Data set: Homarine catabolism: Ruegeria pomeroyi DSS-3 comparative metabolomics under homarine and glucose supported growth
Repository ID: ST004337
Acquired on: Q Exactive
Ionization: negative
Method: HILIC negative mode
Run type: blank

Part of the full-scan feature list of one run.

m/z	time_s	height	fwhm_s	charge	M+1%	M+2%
262.907	1244	3.4e4	16	-	-	-
257.925	1244	3.3e4	58	-	-	-
61.017	1245	9.0e4	11	-	-	-
107.037	1245	4.9e4	10	-	-	-
122.071	1245	3.8e4	43	-	-	-
232.924	1246	3.8e4	5	-	-	-
204.913	1249	3.1e4	12	-	-	-
76.969	1251	3.4e5	167	-	-	-
61.036	1251	6.8e4	14	-	-	-
61.004	1252	5.5e4	33	-	-	-
98.965	1252	3.5e4	32	-	-	-
94.992	1253	2.2e5	87	-	-	-
262.908	1253	3.3e4	5	-	-	-
188.093	1253	3.3e4	13	-	-	-
240.089	1253	3.0e4	9	-	-	-
61.008	1254	6.2e4	15	-	-	-
194.905	1254	3.0e4	14	-	-	-
199.170	1254	3.8e4	26	-	-	-
125.071	1254	3.5e4	39	-	-	-
182.056	1255	5.1e4	22	-	-	-
120.971	1255	4.6e4	25	-	-	-
227.323	1255	4.3e4	67	-	-	-
112.003	1255	3.4e4	62	-	-	-
232.924	1255	3.4e4	28	-	-	-
61.001	1257	2.4e5	30	-	-	-
218.068	1257	4.3e4	31	-	-	-
227.327	1257	3.7e4	9	-	-	-
230.104	1258	5.3e4	57	-	-	-
165.041	1258	4.1e4	22	-	-	-
237.089	1258	4.1e4	9	-	-	-
141.066	1258	3.6e4	15	-	-	-
136.014	1258	3.6e4	21	-	-	-
209.067	1258	3.1e4	9	-	-	-
107.037	1258	4.8e4	6	-	-	-
61.026	1259	4.8e4	25	-	-	-
61.017	1260	1.4e5	21	-	-	-
95.060	1260	4.1e4	90	-	-	-
93.044	1260	3.0e4	4	-	-	-
61.016	1261	2.4e5	13	-	-	-
61.009	1261	4.8e4	17	-	-	-
100.984	1262	1.7e5	149	-	-	-
213.088	1262	4.2e4	11	-	-	-
116.958	1262	3.9e4	68	-	-	-
284.268	1262	3.8e4	22	-	-	-
115.006	1262	3.2e4	19	-	-	-
98.023	1264	3.3e5	140	-	-	-
138.066	1264	2.0e5	74	-	-	-
69.008	1264	1.9e5	24	-	-	-
139.050	1264	1.5e5	36	-	-	-
114.018	1264	1.4e5	71	-	-	-
76.987	1264	1.1e5	6	-	-	-
94.003	1264	1.1e5	14	-	-	-
76.003	1264	1.1e5	4	-	-	-
129.029	1264	8.6e4	20	-	-	-
146.054	1264	7.6e4	5	-	-	-
116.034	1264	7.6e4	28	-	-	-
115.050	1264	6.3e4	17	-	-	-
181.072	1264	5.7e4	14	-	-	-
126.018	1264	5.4e4	15	-	-	-
168.077	1264	5.3e4	21	-	-	-
192.077	1264	5.2e4	18	-	-	-
127.014	1264	4.8e4	17	-	-	-
180.957	1264	4.6e4	41	-	-	-
109.003	1264	4.4e4	18	-	-	-
180.041	1264	4.4e4	36	-	-	-
164.065	1264	4.3e4	33	-	-	-
157.011	1264	4.2e4	128	-	-	-
125.071	1264	4.1e4	20	-	-	-
219.088	1264	4.1e4	22	-	-	-
255.100	1264	3.9e4	20	-	-	-
96.019	1264	3.7e4	8	-	-	-
85.003	1264	3.5e4	23	-	-	-
151.070	1264	3.1e4	18	-	-	-
119.024	1265	1.4e5	25	-	-	-
242.104	1266	3.5e4	16	-	-	-
213.073	1267	7.3e4	12	-	-	-
226.073	1268	4.1e4	26	-	-	-
123.030	1268	3.9e4	22	-	-	-
229.084	1268	3.6e4	18	-	-	-
197.957	1268	3.5e4	5	-	-	-
241.084	1269	3.9e4	27	-	-	-
96.044	1270	4.2e4	11	-	-	-
141.066	1270	4.0e4	52	-	-	-
244.084	1270	3.9e4	18	-	-	-
218.104	1270	3.5e4	7	-	-	-
108.032	1270	3.3e4	21	-	-	-
96.055	1271	1.0e5	25	-	-	-
132.019	1271	5.1e4	25	-	-	-
167.057	1271	4.6e4	35	-	-	-
220.083	1271	4.1e4	23	-	-	-
79.029	1271	4.0e4	55	-	-	-
211.073	1271	3.3e4	19	-	-	-
139.014	1271	3.3e4	14	-	-	-
178.072	1271	3.2e4	13	-	-	-
188.093	1271	3.0e4	12	-	-	-
117.020	1272	5.4e4	24	-	-	-
94.040	1272	4.3e4	27	-	-	-
61.027	1272	4.2e4	9	-	-	-
185.046	1272	4.2e4	19	-	-	-
108.044	1272	3.5e4	15	-	-	-
